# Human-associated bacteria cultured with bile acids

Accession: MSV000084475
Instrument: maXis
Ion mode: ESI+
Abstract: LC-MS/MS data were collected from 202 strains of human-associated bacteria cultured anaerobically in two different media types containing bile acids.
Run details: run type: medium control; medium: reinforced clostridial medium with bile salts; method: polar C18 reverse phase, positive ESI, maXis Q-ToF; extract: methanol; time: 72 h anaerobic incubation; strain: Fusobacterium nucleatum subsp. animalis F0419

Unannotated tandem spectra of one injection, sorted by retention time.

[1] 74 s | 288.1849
84.061;39 / 86.076;100 / 87.035;5 / 110.054;18 / 112.068;8 / 116.055;5 / 120.063;8 / 129.086;17 / 136.061;8 / 140.064;7 / 141.085;7 / 143.102;13 / 169.085;7 / 173.115;12 / 175.103;18 / 183.138;7 / 185.150;16 / 187.095;10 / 201.110;7 / 214.115;6 / 215.126;7 / 231.114;6

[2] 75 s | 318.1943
84.024;4 / 84.062;14 / 86.077;100 / 87.081;10 / 102.036;6 / 110.054;9 / 114.023;4 / 124.020;4 / 128.091;13 / 129.085;9 / 135.013;3 / 143.102;14 / 148.046;9 / 169.086;5 / 171.100;5 / 173.115;27 / 185.156;10 / 186.154;4 / 201.110;6 / 213.110;3 / 215.127;7 / 217.104;5

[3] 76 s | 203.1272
84.062;10 / 86.077;100 / 87.076;5 / 132.086;26

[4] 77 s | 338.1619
84.025;76 / 84.060;14 / 86.077;32 / 102.037;66 / 110.053;15 / 112.069;34 / 120.067;8 / 129.086;9 / 130.034;44 / 140.065;8 / 148.045;33 / 157.095;14 / 164.071;9 / 199.097;10 / 209.077;11 / 227.091;15 / 241.072;25 / 241.120;45 / 258.145;41 / 269.113;11 / 286.142;100 / 287.143;13

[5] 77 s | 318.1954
84.061;5 / 86.040;5 / 86.077;100 / 87.080;8 / 102.035;4 / 110.052;7 / 128.091;9 / 129.086;5 / 130.044;4 / 143.102;11 / 145.044;4 / 159.076;4 / 173.114;21 / 174.100;3 / 175.114;3 / 185.151;15 / 187.131;3 / 201.110;5 / 205.077;4 / 215.124;5 / 219.122;5

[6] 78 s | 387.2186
84.024;19 / 84.061;12 / 85.012;6 / 86.042;10 / 86.077;51 / 101.053;13 / 102.037;12 / 110.050;7 / 128.093;9 / 129.087;13 / 130.033;10 / 141.088;6 / 148.042;15 / 152.095;5 / 170.105;7 / 171.066;6 / 173.115;45 / 187.096;100 / 188.103;16 / 197.116;26 / 215.126;27 / 237.091;5

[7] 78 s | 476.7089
84.024;28 / 84.061;41 / 86.078;52 / 110.055;21 / 129.084;39 / 143.103;53 / 144.105;18 / 152.044;23 / 157.118;100 / 185.117;28 / 185.153;18 / 186.112;44 / 187.132;18 / 196.098;17 / 201.113;17 / 264.096;18 / 275.163;19 / 299.168;29 / 300.172;25 / 390.186;25 / 414.197;17 / 459.220;18

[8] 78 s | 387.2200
84.025;16 / 84.060;10 / 86.041;10 / 86.077;43 / 110.054;12 / 129.049;6 / 129.085;9 / 130.035;9 / 130.070;5 / 141.051;5 / 147.062;5 / 148.049;10 / 173.114;31 / 183.137;6 / 187.095;100 / 188.099;8 / 197.115;19 / 201.107;6 / 215.130;17 / 226.105;5 / 259.079;6 / 277.090;5

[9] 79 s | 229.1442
84.024;34 / 84.064;35 / 107.045;16 / 110.054;95 / 115.072;19 / 116.053;24 / 121.058;28 / 123.037;41 / 125.053;23 / 137.088;19 / 138.055;21 / 138.079;18 / 140.066;20 / 156.064;31 / 165.092;17 / 181.082;17 / 182.014;100 / 193.965;18 / 197.078;16 / 201.930;19 / 227.129;16 / 229.143;18

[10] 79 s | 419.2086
83.043;16 / 84.063;33 / 86.076;47 / 87.037;18 / 101.055;18 / 102.039;28 / 110.052;20 / 127.072;21 / 128.063;24 / 129.086;56 / 155.066;29 / 159.068;38 / 167.145;19 / 171.061;21 / 187.059;16 / 187.095;100 / 195.138;27 / 196.143;17 / 215.092;38 / 241.145;36 / 306.113;18 / 354.125;17

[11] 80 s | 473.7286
84.062;44 / 86.077;79 / 115.072;16 / 129.048;15 / 129.086;37 / 136.045;15 / 143.103;100 / 147.064;18 / 157.117;37 / 169.084;23 / 171.067;20 / 177.073;32 / 184.139;24 / 203.059;16 / 211.101;14 / 226.109;18 / 244.115;24 / 262.097;69 / 328.172;17 / 388.670;39 / 398.118;18 / 470.184;18

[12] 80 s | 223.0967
84.061;10 / 86.079;6 / 93.050;6 / 103.036;20 / 104.040;4 / 110.057;5 / 120.064;100 / 121.068;6 / 129.084;5 / 130.049;13 / 132.030;6 / 158.046;6 / 167.022;3 / 175.108;5

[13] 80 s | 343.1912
84.025;11 / 86.077;29 / 102.037;30 / 110.053;14 / 115.069;5 / 116.053;100 / 127.071;14 / 129.086;15 / 147.097;5 / 155.067;11 / 157.088;5 / 167.069;6 / 181.085;6 / 187.095;35 / 188.092;6 / 201.111;51 / 202.113;8 / 209.079;6 / 227.090;31 / 228.095;8 / 229.107;10 / 244.119;18

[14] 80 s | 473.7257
84.024;36 / 86.040;33 / 86.077;61 / 110.055;22 / 128.056;26 / 129.087;73 / 130.033;35 / 143.104;100 / 144.109;40 / 157.121;57 / 177.076;37 / 183.139;27 / 201.116;24 / 211.133;20 / 216.091;23 / 226.113;22 / 247.119;21 / 262.092;25 / 294.149;21 / 299.160;31 / 343.094;21 / 388.668;95

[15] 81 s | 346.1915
84.025;26 / 84.061;30 / 85.027;7 / 86.040;8 / 86.077;63 / 87.080;7 / 102.036;42 / 110.044;7 / 116.053;100 / 117.055;7 / 129.086;16 / 130.031;8 / 136.047;7 / 170.080;8 / 181.084;9 / 183.102;11 / 185.149;21 / 201.112;70 / 202.118;9 / 210.090;7 / 227.092;43 / 229.107;11

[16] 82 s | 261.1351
84.025;77 / 84.061;25 / 85.010;4 / 86.077;100 / 100.003;4 / 102.038;18 / 110.054;16 / 113.016;4 / 117.041;5 / 129.085;10 / 130.070;9 / 132.085;37 / 133.089;5 / 152.091;6 / 157.119;4 / 186.118;4 / 195.102;5 / 197.089;6 / 197.115;25 / 198.077;6 / 215.125;5 / 244.156;5

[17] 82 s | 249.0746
84.061;18 / 85.020;13 / 86.077;100 / 87.083;15 / 88.019;33 / 93.024;11 / 104.035;29 / 110.006;40 / 110.054;88 / 111.039;16 / 113.089;28 / 116.053;26 / 132.087;57 / 141.087;32 / 155.102;13 / 156.090;11 / 158.069;11 / 166.072;16 / 181.049;18 / 183.100;11 / 201.112;27 / 234.111;11

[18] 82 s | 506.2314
86.077;43 / 96.026;26 / 116.055;59 / 129.049;26 / 129.085;46 / 152.040;43 / 171.060;23 / 198.103;50 / 207.097;28 / 216.113;100 / 225.115;31 / 227.101;23 / 228.079;22 / 230.183;21 / 279.125;78 / 307.116;26 / 309.143;46 / 328.128;21 / 354.160;28 / 355.138;27 / 422.193;41 / 423.191;22

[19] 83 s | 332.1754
84.027;24 / 84.061;42 / 86.077;100 / 90.036;14 / 102.036;26 / 110.053;18 / 112.069;10 / 122.046;15 / 155.066;11 / 156.062;15 / 157.082;9 / 183.137;12 / 197.123;14 / 200.093;9 / 201.076;75 / 215.127;24 / 219.071;9 / 231.114;11 / 241.121;8 / 242.145;8 / 243.124;15 / 286.138;7

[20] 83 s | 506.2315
86.077;19 / 110.054;19 / 116.053;40 / 129.085;41 / 148.046;18 / 156.064;18 / 164.092;19 / 180.052;33 / 180.092;28 / 199.090;18 / 216.114;68 / 225.118;24 / 227.092;21 / 279.125;100 / 281.137;26 / 291.125;21 / 307.123;32 / 309.136;45 / 319.125;24 / 337.133;29 / 355.145;28 / 422.194;26

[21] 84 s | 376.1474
84.024;20 / 84.060;18 / 86.078;35 / 116.052;12 / 124.066;18 / 129.049;16 / 129.086;17 / 143.102;11 / 150.079;24 / 173.114;12 / 180.090;18 / 181.085;47 / 198.108;13 / 201.113;30 / 209.081;24 / 215.126;16 / 216.109;100 / 217.109;15 / 247.099;12 / 293.138;48 / 323.155;14 / 341.171;19

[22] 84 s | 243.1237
84.025;26 / 84.061;83 / 85.020;29 / 86.042;7 / 86.077;89 / 96.038;7 / 96.063;11 / 110.054;16 / 112.058;28 / 113.018;21 / 113.090;59 / 114.026;10 / 129.086;18 / 132.086;17 / 141.087;100 / 143.102;10 / 152.130;50 / 153.136;9 / 189.112;9 / 197.153;54 / 225.150;79 / 226.153;15

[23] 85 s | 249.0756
82.046;14 / 84.024;12 / 84.060;34 / 86.077;90 / 88.021;43 / 104.033;24 / 110.053;100 / 113.087;20 / 116.053;28 / 124.022;12 / 125.053;22 / 126.036;13 / 127.069;13 / 129.085;12 / 130.049;13 / 132.090;31 / 139.035;12 / 141.087;39 / 155.103;43 / 181.047;15 / 183.098;23 / 201.112;28

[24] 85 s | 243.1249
84.024;12 / 84.061;34 / 85.019;20 / 86.077;57 / 97.951;6 / 111.074;10 / 112.060;12 / 113.016;6 / 113.090;51 / 129.086;22 / 132.087;23 / 141.086;53 / 142.090;8 / 143.102;8 / 152.129;23 / 153.132;8 / 169.082;7 / 170.091;9 / 171.097;6 / 197.151;44 / 225.149;100 / 226.156;11

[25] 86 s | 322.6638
84.062;14 / 86.040;52 / 86.076;64 / 110.053;12 / 112.070;11 / 116.053;16 / 129.086;16 / 143.067;17 / 143.102;100 / 147.095;9 / 156.067;9 / 158.076;21 / 171.060;16 / 172.063;10 / 173.115;27 / 175.106;37 / 187.060;12 / 244.161;9 / 269.109;13 / 283.054;11 / 300.110;9 / 304.154;20

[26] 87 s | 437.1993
86.077;10 / 102.038;8 / 110.054;10 / 112.070;8 / 114.035;9 / 136.061;86 / 137.064;11 / 155.071;7 / 156.061;10 / 181.089;6 / 187.095;8 / 203.090;100 / 207.100;17 / 221.122;6 / 226.108;9 / 251.101;6 / 256.111;8 / 257.119;7 / 280.108;17 / 290.147;7 / 311.177;7 / 335.100;8

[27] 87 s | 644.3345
102.038;23 / 112.070;18 / 148.026;11 / 175.106;15 / 226.105;11 / 244.119;15 / 268.116;18 / 269.162;14 / 318.131;11 / 324.099;12 / 326.140;15 / 327.154;10 / 357.174;12 / 397.138;13 / 414.202;14 / 426.127;12 / 456.041;12 / 457.203;41 / 458.215;15 / 486.218;13 / 641.323;17 / 644.333;100

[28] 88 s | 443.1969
84.024;21 / 86.079;28 / 114.036;27 / 129.086;55 / 131.069;23 / 136.060;75 / 143.101;25 / 147.061;48 / 155.068;41 / 159.063;22 / 165.040;24 / 197.089;23 / 216.114;45 / 229.116;26 / 244.116;50 / 280.110;100 / 281.115;40 / 308.104;25 / 357.141;44 / 359.155;63 / 405.161;24 / 407.172;38

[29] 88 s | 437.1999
82.046;5 / 84.061;10 / 86.079;4 / 87.083;4 / 110.057;5 / 136.060;100 / 137.062;9 / 148.063;4 / 171.065;4 / 181.085;5 / 185.092;6 / 203.092;96 / 204.092;5 / 205.092;4 / 207.098;16 / 210.099;4 / 213.078;5 / 226.110;4 / 229.123;4 / 244.119;7 / 280.108;13 / 354.173;6

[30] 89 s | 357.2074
84.062;51 / 86.040;28 / 86.077;80 / 110.054;17 / 113.054;14 / 129.051;13 / 129.086;100 / 130.078;14 / 143.103;30 / 147.060;29 / 148.047;14 / 155.072;12 / 155.102;13 / 183.101;12 / 183.133;16 / 187.097;21 / 189.072;18 / 190.075;12 / 240.121;12 / 244.118;17 / 258.131;12 / 309.069;12

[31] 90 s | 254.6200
83.041;10 / 84.025;36 / 84.064;17 / 86.078;29 / 93.026;6 / 95.042;4 / 110.011;4 / 110.054;100 / 120.062;5 / 121.069;7 / 126.034;5 / 129.084;5 / 130.042;6 / 143.101;6 / 156.063;6 / 202.033;6 / 203.874;4 / 205.820;4 / 209.085;8 / 223.121;4 / 227.103;25 / 251.141;4

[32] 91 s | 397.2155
86.077;19 / 110.054;100 / 111.060;14 / 127.070;27 / 129.082;11 / 130.036;11 / 136.059;14 / 140.063;12 / 143.068;13 / 143.102;13 / 155.069;23 / 156.060;12 / 187.128;11 / 200.079;10 / 209.087;23 / 217.106;12 / 227.102;13 / 249.080;15 / 268.072;15 / 295.160;14 / 311.156;25 / 370.180;10

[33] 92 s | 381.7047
84.024;6 / 84.061;8 / 86.077;7 / 91.036;8 / 101.052;11 / 110.052;7 / 119.033;11 / 129.087;44 / 136.061;100 / 137.061;11 / 147.027;10 / 156.062;19 / 181.084;9 / 201.111;5 / 215.129;22 / 239.103;11 / 240.123;7 / 244.155;8 / 264.111;8 / 292.122;5 / 301.110;5 / 351.161;7

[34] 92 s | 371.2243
84.025;18 / 84.062;54 / 86.040;31 / 86.077;73 / 102.036;13 / 107.028;16 / 110.057;20 / 127.068;15 / 129.052;62 / 129.085;90 / 130.071;100 / 147.096;52 / 148.043;15 / 155.068;25 / 171.071;13 / 187.092;13 / 197.115;77 / 210.121;13 / 213.073;16 / 260.183;16 / 261.102;15 / 371.221;41

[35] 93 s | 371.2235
84.025;34 / 84.062;87 / 86.077;100 / 110.058;14 / 127.070;28 / 129.050;42 / 129.086;57 / 130.071;57 / 131.075;20 / 140.056;17 / 141.049;19 / 143.102;15 / 147.098;47 / 155.069;16 / 157.091;24 / 164.111;15 / 187.097;15 / 197.091;20 / 197.117;97 / 254.143;20 / 270.176;17 / 371.223;34

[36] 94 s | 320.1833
84.025;15 / 84.061;15 / 86.040;59 / 86.076;90 / 110.055;22 / 112.071;22 / 116.053;24 / 141.049;27 / 143.104;100 / 156.063;13 / 158.077;34 / 159.061;31 / 161.078;21 / 171.063;27 / 173.114;14 / 175.106;49 / 189.076;25 / 221.078;12 / 226.112;16 / 244.158;17 / 269.123;14 / 304.150;14

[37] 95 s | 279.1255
86.077;3 / 91.035;18 / 92.039;4 / 112.004;8 / 116.054;39 / 119.032;23 / 129.086;6 / 130.018;4 / 136.060;100 / 137.063;11 / 147.033;3 / 158.012;9

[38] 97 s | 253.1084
83.042;10 / 84.025;22 / 86.077;16 / 103.035;8 / 110.054;64 / 112.067;7 / 120.063;100 / 121.067;8 / 129.084;10 / 136.065;5 / 141.049;7 / 143.102;9 / 150.057;6 / 156.058;8 / 157.119;6 / 161.103;6 / 166.073;20 / 166.101;7 / 184.069;5 / 196.103;5 / 207.100;9 / 209.093;13

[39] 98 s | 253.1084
84.025;10 / 84.061;6 / 86.077;4 / 87.036;4 / 87.081;3 / 93.025;3 / 107.034;5 / 110.053;46 / 120.064;100 / 121.067;5 / 129.088;4 / 144.064;5 / 162.075;6 / 166.073;11 / 181.103;4 / 217.095;3

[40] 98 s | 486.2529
84.024;13 / 84.061;18 / 86.040;13 / 86.079;42 / 116.055;14 / 127.069;13 / 129.052;16 / 131.103;31 / 171.064;23 / 186.073;16 / 186.113;14 / 187.095;32 / 188.111;12 / 225.111;15 / 245.071;17 / 245.102;100 / 246.104;11 / 265.114;10 / 270.100;10 / 299.203;11 / 335.163;11 / 440.728;17

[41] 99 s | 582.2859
110.053;12 / 187.095;45 / 188.097;13 / 221.093;12 / 226.115;15 / 244.122;33 / 255.959;13 / 264.091;15 / 268.124;22 / 275.099;18 / 282.136;13 / 287.135;12 / 299.166;15 / 337.145;12 / 351.156;15 / 357.170;28 / 396.232;15 / 409.789;12 / 423.995;15 / 454.224;100 / 455.236;26 / 456.158;13

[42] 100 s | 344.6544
84.061;30 / 86.076;51 / 110.053;74 / 127.071;13 / 129.086;12 / 130.033;13 / 150.052;10 / 183.098;42 / 189.109;10 / 196.046;10 / 199.095;100 / 215.130;18 / 227.096;50 / 228.104;11 / 229.108;72 / 235.112;11 / 237.079;9 / 244.109;13 / 247.118;21 / 259.115;15 / 321.124;11 / 326.159;16

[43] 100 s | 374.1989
84.060;18 / 86.077;61 / 88.020;11 / 101.053;9 / 115.031;11 / 116.049;11 / 127.036;21 / 129.085;33 / 130.074;11 / 150.077;11 / 155.064;14 / 172.063;12 / 198.101;16 / 199.060;10 / 203.094;15 / 215.129;10 / 216.111;100 / 218.109;10 / 236.063;10 / 237.104;10 / 293.144;28 / 294.142;11

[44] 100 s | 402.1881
84.024;26 / 84.062;100 / 86.077;20 / 102.037;23 / 110.053;11 / 129.086;40 / 130.035;37 / 148.046;27 / 169.121;15 / 173.079;13 / 185.080;18 / 197.116;15 / 198.110;10 / 199.059;15 / 215.127;18 / 221.118;19 / 235.082;17 / 258.133;15 / 296.116;10 / 332.134;11 / 355.198;12 / 373.164;21

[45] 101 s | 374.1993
84.024;10 / 84.059;23 / 86.077;25 / 88.019;11 / 115.033;9 / 116.038;11 / 116.051;18 / 128.056;9 / 129.084;13 / 132.086;14 / 158.080;11 / 169.092;11 / 172.058;18 / 197.115;12 / 198.101;20 / 216.112;100 / 217.102;11 / 217.124;10 / 231.115;10 / 240.127;9 / 293.146;44 / 341.169;17

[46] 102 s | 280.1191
84.025;4 / 84.061;19 / 87.037;5 / 91.035;37 / 103.037;7 / 112.003;6 / 112.069;5 / 116.054;42 / 117.057;6 / 118.048;6 / 119.032;28 / 120.064;21 / 129.087;5 / 136.060;100 / 137.063;8 / 158.013;6 / 166.071;4 / 172.063;6 / 175.075;16 / 182.048;6 / 200.057;21 / 221.078;4

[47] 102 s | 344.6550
84.027;13 / 86.075;26 / 97.009;19 / 102.035;15 / 110.054;100 / 129.088;15 / 156.061;9 / 173.077;11 / 183.104;18 / 192.054;12 / 199.096;59 / 209.087;9 / 212.088;10 / 216.087;10 / 227.101;45 / 228.102;10 / 229.105;36 / 237.080;13 / 244.115;10 / 254.111;9 / 265.076;18 / 290.153;9

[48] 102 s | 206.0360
84.060;20 / 84.939;24 / 85.988;87 / 86.080;17 / 86.967;14 / 96.028;12 / 98.988;14 / 100.004;100 / 101.005;16 / 107.029;12 / 113.054;12 / 114.021;19 / 118.015;16 / 120.066;20 / 125.055;13 / 140.978;15 / 141.090;14 / 142.015;47 / 149.049;14 / 149.093;18 / 154.931;15 / 178.037;13

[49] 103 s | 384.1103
84.025;9 / 84.061;10 / 91.034;11 / 119.032;8 / 129.086;45 / 136.060;81 / 137.064;19 / 143.068;6 / 147.028;14 / 148.043;7 / 162.062;18 / 181.083;6 / 192.041;9 / 206.055;7 / 215.126;21 / 234.054;11 / 239.138;9 / 240.127;12 / 252.062;100 / 253.067;21 / 286.143;8 / 384.108;7

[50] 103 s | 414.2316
84.025;24 / 86.075;23 / 115.068;17 / 127.070;24 / 129.086;37 / 130.034;28 / 130.090;20 / 139.070;16 / 143.103;30 / 145.044;14 / 147.059;62 / 152.072;14 / 155.067;100 / 167.066;26 / 187.095;43 / 240.118;15 / 244.118;35 / 258.137;15 / 260.152;15 / 286.142;19 / 291.133;21 / 306.146;16

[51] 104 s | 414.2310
84.023;22 / 84.058;15 / 86.078;66 / 116.055;19 / 127.069;55 / 129.085;34 / 130.035;58 / 143.101;39 / 147.065;46 / 148.046;16 / 155.065;62 / 166.076;17 / 187.094;100 / 188.089;17 / 216.135;16 / 244.117;47 / 268.158;31 / 286.139;50 / 317.173;18 / 377.192;20 / 381.197;16 / 414.226;33

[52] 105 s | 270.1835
86.077;10 / 98.041;30 / 99.046;4 / 113.090;6 / 129.087;4 / 138.113;6 / 141.087;7 / 166.111;7 / 182.153;3 / 183.136;59 / 184.139;8 / 185.092;4 / 211.133;100 / 212.136;11 / 253.156;7 / 270.182;24

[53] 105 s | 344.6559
84.026;26 / 84.061;22 / 86.077;29 / 93.024;7 / 97.010;14 / 102.037;10 / 110.054;100 / 126.041;9 / 127.023;11 / 171.059;7 / 173.076;11 / 197.083;8 / 199.094;15 / 227.103;29 / 229.112;8 / 244.113;10 / 250.111;8 / 252.100;16 / 258.107;10 / 265.076;21 / 313.089;9 / 339.133;9

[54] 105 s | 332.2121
84.060;33 / 86.040;7 / 86.077;100 / 97.010;13 / 97.056;7 / 112.066;7 / 120.063;8 / 121.067;13 / 128.020;7 / 129.086;33 / 130.036;14 / 139.039;10 / 147.099;12 / 156.059;12 / 157.153;7 / 185.082;8 / 185.154;42 / 215.022;8 / 235.076;8 / 244.031;7 / 288.917;7 / 300.192;8

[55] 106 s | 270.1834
86.077;7 / 98.042;26 / 138.111;4 / 141.087;8 / 166.110;11 / 183.136;65 / 184.139;7 / 210.151;4 / 211.132;100 / 212.136;15 / 253.155;10 / 270.183;21

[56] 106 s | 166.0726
78.929;3 / 79.036;4 / 80.925;3 / 84.060;3 / 84.939;45 / 91.036;5 / 98.940;3 / 101.925;3 / 102.952;5 / 103.036;44 / 104.040;10 / 107.999;3 / 118.050;3 / 120.064;100 / 121.068;18 / 130.946;3 / 132.888;3 / 149.059;3 / 150.089;3

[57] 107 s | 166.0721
77.017;9 / 79.035;8 / 80.030;4 / 84.940;62 / 91.036;11 / 93.051;12 / 97.028;3 / 102.954;3 / 103.037;96 / 105.024;12 / 107.032;6 / 109.039;5 / 120.064;100 / 121.074;3 / 136.052;4 / 141.031;6 / 150.083;3 / 164.092;4

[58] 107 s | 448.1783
84.025;49 / 86.078;55 / 110.052;33 / 112.069;24 / 130.046;54 / 132.064;30 / 133.046;22 / 139.071;21 / 147.062;19 / 158.083;18 / 159.077;100 / 170.047;64 / 173.125;35 / 185.043;19 / 197.054;20 / 202.071;16 / 217.118;17 / 227.132;50 / 245.067;28 / 262.094;29 / 285.074;21 / 330.205;92

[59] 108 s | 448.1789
84.061;13 / 116.053;13 / 120.064;13 / 129.051;13 / 130.047;45 / 132.063;16 / 147.059;16 / 159.078;86 / 170.045;57 / 202.075;15 / 217.118;22 / 221.117;14 / 227.131;30 / 229.148;18 / 249.118;13 / 257.085;15 / 262.096;17 / 285.076;25 / 288.193;19 / 330.209;100 / 355.182;15 / 414.227;22

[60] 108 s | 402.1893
84.024;12 / 84.061;100 / 86.043;19 / 86.076;31 / 101.090;12 / 102.037;19 / 129.089;22 / 130.034;55 / 130.073;13 / 136.060;16 / 148.044;30 / 157.083;14 / 185.082;20 / 187.096;21 / 195.136;11 / 199.059;14 / 213.110;11 / 240.125;15 / 245.072;16 / 258.136;15 / 332.154;12 / 373.171;27

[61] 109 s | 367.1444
97.009;14 / 110.055;17 / 129.088;19 / 130.049;26 / 144.067;41 / 146.045;45 / 147.048;22 / 156.068;19 / 170.046;29 / 183.080;22 / 184.080;14 / 188.059;100 / 189.061;16 / 194.109;14 / 202.076;19 / 218.052;23 / 223.144;16 / 229.087;30 / 230.085;17 / 251.140;14 / 258.101;38 / 332.118;19

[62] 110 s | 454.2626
85.067;8 / 86.076;16 / 116.055;9 / 120.065;9 / 129.086;49 / 130.088;13 / 142.071;11 / 145.033;10 / 155.063;19 / 170.005;9 / 173.073;12 / 181.121;19 / 187.094;16 / 215.129;100 / 216.130;20 / 222.108;11 / 229.122;14 / 240.118;12 / 314.161;8 / 331.216;13 / 339.154;9 / 439.122;8

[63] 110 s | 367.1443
84.026;10 / 84.064;15 / 110.052;19 / 118.049;11 / 130.048;33 / 132.064;29 / 144.066;36 / 146.045;64 / 147.052;12 / 156.067;40 / 168.064;10 / 182.080;11 / 183.079;15 / 188.057;100 / 218.054;23 / 220.073;13 / 229.086;29 / 240.092;12 / 258.100;13 / 276.111;18 / 303.122;16 / 332.105;20
